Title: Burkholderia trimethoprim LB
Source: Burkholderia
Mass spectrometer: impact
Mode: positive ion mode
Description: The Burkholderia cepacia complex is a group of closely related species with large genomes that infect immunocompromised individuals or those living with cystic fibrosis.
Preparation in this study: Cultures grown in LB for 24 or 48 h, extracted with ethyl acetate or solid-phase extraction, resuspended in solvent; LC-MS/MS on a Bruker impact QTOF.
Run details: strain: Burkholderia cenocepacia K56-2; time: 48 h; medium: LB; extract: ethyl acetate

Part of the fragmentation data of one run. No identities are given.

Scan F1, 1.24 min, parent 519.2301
70.064, 5 / 136.074, 11 / 259.115, 100 / 260.119, 14 / 261.123, 96 / 262.126, 6 / 283.105, 24 / 284.108, 6

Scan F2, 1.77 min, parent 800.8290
280.096, 100 / 281.099, 6 / 283.105, 9 / 345.075, 26 / 363.085, 9 / 410.153, 11 / 540.212, 25 / 540.713, 17 / 541.212, 8 / 605.189, 8

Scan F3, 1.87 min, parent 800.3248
280.096, 100 / 281.099, 7 / 283.106, 5 / 345.075, 24 / 363.085, 8 / 410.154, 8 / 540.212, 23 / 540.715, 12 / 541.211, 8 / 605.191, 5

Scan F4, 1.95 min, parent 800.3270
280.096, 100 / 281.099, 6 / 282.094, 2 / 283.104, 3 / 410.154, 9 / 410.656, 4 / 540.211, 21 / 540.713, 14 / 541.216, 6

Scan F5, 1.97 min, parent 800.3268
261.123, 2 / 280.096, 100 / 281.100, 6 / 283.105, 4 / 345.076, 2 / 410.154, 11 / 410.657, 4 / 540.212, 21 / 540.714, 16 / 541.215, 6

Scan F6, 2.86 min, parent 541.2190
251.082, 100 / 252.083, 10 / 267.048, 8 / 285.057, 8 / 303.068, 6 / 313.127, 23 / 314.129, 5 / 495.143, 6

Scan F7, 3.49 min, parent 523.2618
233.127, 22 / 291.145, 5 / 313.127, 100 / 314.131, 19 / 331.140, 5

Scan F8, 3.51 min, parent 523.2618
233.126, 19 / 291.145, 5 / 313.127, 100 / 314.129, 15 / 331.138, 5

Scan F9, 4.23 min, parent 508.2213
245.128, 2 / 264.102, 40 / 265.104, 2 / 267.111, 100 / 268.114, 3 / 283.077, 2 / 386.163, 3

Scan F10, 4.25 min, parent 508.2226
245.126, 3 / 264.102, 47 / 265.105, 4 / 267.110, 100 / 268.113, 3 / 386.162, 4

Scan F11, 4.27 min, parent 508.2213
245.128, 3 / 264.102, 41 / 265.104, 3 / 267.111, 100 / 268.113, 3 / 301.088, 2 / 386.162, 3 / 386.663, 2

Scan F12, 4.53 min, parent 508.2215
245.130, 3 / 264.102, 45 / 265.105, 3 / 267.110, 100 / 268.114, 3 / 283.075, 2 / 386.163, 4 / 386.666, 3

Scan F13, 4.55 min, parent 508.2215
245.128, 3 / 264.102, 55 / 265.105, 4 / 267.111, 100 / 268.114, 3 / 283.076, 3 / 301.086, 2 / 386.163, 4 / 386.664, 2

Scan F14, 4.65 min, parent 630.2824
264.103, 100 / 265.105, 5 / 347.108, 10 / 386.162, 23 / 386.663, 15 / 387.164, 3

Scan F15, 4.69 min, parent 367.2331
131.081, 5 / 140.094, 6 / 157.097, 11 / 181.136, 10 / 199.144, 100 / 200.147, 14 / 367.235, 44

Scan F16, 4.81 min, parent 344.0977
106.998, 16 / 139.084, 73 / 182.042, 14 / 196.096, 21 / 335.093, 17 / 344.099, 100

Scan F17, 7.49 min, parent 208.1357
70.065, 48 / 86.096, 30 / 115.054, 74 / 142.065, 80 / 143.061, 63 / 169.075, 98 / 183.091, 100 / 193.075, 34 / 195.079, 39

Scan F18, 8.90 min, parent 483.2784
95.035, 6 / 108.041, 4 / 122.058, 5 / 155.144, 12 / 172.170, 14 / 200.053, 8 / 207.160, 7 / 240.232, 11 / 251.172, 14 / 483.280, 100

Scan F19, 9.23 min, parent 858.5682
312.160, 42 / 330.170, 27 / 384.205, 9 / 397.213, 13 / 512.313, 43 / 513.315, 11 / 555.368, 25 / 556.371, 7 / 585.365, 100 / 586.369, 29

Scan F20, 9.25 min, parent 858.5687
312.160, 45 / 330.171, 27 / 348.182, 7 / 384.206, 8 / 397.213, 13 / 512.313, 44 / 513.316, 11 / 555.368, 26 / 585.366, 100 / 586.369, 31

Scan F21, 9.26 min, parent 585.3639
282.163, 26 / 283.170, 15 / 300.172, 18 / 310.211, 17 / 312.161, 73 / 330.171, 64 / 348.182, 26 / 555.367, 100 / 556.372, 29 / 585.365, 31

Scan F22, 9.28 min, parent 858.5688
312.160, 46 / 330.171, 28 / 348.182, 8 / 384.205, 9 / 397.214, 15 / 512.314, 44 / 513.316, 11 / 555.369, 26 / 585.366, 100 / 586.369, 30

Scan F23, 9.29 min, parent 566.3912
95.034, 4 / 157.146, 6 / 179.128, 25 / 211.118, 11 / 223.142, 23 / 244.215, 18 / 266.197, 10 / 296.195, 100 / 297.198, 9 / 312.160, 4

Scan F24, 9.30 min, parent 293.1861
95.034, 25 / 108.042, 23 / 122.058, 18 / 179.128, 100 / 211.118, 61 / 223.142, 94 / 231.175, 12 / 240.180, 10 / 249.185, 12 / 266.197, 42

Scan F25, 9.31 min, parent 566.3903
95.034, 5 / 157.146, 7 / 179.128, 29 / 211.118, 12 / 223.142, 26 / 244.215, 20 / 266.197, 12 / 296.195, 100 / 297.198, 9 / 312.160, 4

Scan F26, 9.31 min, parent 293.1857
95.034, 25 / 108.042, 24 / 122.058, 15 / 179.128, 100 / 182.086, 12 / 211.118, 55 / 223.142, 91 / 240.180, 12 / 249.185, 13 / 266.197, 42

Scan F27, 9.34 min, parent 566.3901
95.034, 4 / 157.146, 7 / 179.128, 23 / 211.118, 11 / 223.142, 21 / 244.215, 20 / 266.197, 9 / 296.195, 100 / 297.198, 9 / 312.160, 4

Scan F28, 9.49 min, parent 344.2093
208.108, 24 / 209.100, 10 / 217.114, 57 / 313.205, 100 / 313.706, 37 / 322.211, 6 / 330.148, 11

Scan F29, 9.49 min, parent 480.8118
157.146, 15 / 208.108, 24 / 217.114, 61 / 244.215, 45 / 313.204, 100 / 313.706, 37 / 344.210, 44 / 344.711, 18 / 414.208, 31 / 432.219, 19

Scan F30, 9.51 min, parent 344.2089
208.108, 15 / 217.114, 43 / 313.204, 100 / 313.706, 42 / 314.209, 10 / 322.208, 14 / 330.149, 11
